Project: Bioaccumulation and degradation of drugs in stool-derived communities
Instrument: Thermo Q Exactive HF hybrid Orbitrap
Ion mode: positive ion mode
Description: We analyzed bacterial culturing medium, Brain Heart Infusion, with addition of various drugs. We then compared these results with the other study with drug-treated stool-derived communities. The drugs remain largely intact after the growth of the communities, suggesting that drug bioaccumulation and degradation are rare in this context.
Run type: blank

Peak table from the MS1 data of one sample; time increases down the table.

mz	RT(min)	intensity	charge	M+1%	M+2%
87.0921	1.50	8.4e4	-	-	-
168.1383	1.50	7.4e4	-	-	-
140.0707	1.50	5.0e4	-	-	-
539.1494	1.50	4.9e4	-	-	-
163.0945	1.50	4.3e4	-	-	-
358.2012	1.50	7.7e4	-	-	-
99.0808	1.50	5.1e4	-	-	-
89.0713	1.51	7.6e4	-	-	-
99.0132	1.51	7.3e4	-	-	-
243.0177	1.51	6.7e4	-	-	-
216.1384	1.51	6.4e4	-	-	-
196.1848	1.51	6.3e4	-	-	-
214.0802	1.52	1.5e5	-	-	-
77.0395	1.52	1.3e5	-	-	-
244.1909	1.52	9.1e4	-	-	-
186.1852	1.52	7.6e4	-	-	-
408.3684	1.52	5.7e4	-	-	-
165.1136	1.52	2.2e5	-	-	-
129.0660	1.52	1.7e5	-	-	-
196.1180	1.52	9.2e4	-	-	-
351.2352	1.52	8.2e4	-	-	-
256.1755	1.52	7.5e4	-	-	-
386.8740	1.52	7.0e4	-	-	-
126.0915	1.52	5.7e4	-	-	-
249.2061	1.52	4.9e4	-	-	-
139.0754	1.52	4.9e4	-	-	-
385.2455	1.53	1.3e5	-	-	-
183.9843	1.53	1.1e5	-	-	-
420.3185	1.53	7.1e4	-	-	-
364.3421	1.53	5.4e4	-	-	-
103.0545	1.53	4.9e4	-	-	-
538.5389	1.54	1.6e5	-	-	-
170.1176	1.54	1.6e5	-	-	-
196.1799	1.54	1.6e5	-	-	-
681.4835	1.54	1.4e5	-	-	-
156.1020	1.54	7.8e4	-	-	-
311.1853	1.54	7.4e4	-	-	-
188.1283	1.54	7.3e4	-	-	-
69.0704	1.54	5.8e4	-	-	-
438.3791	1.54	5.5e4	-	-	-
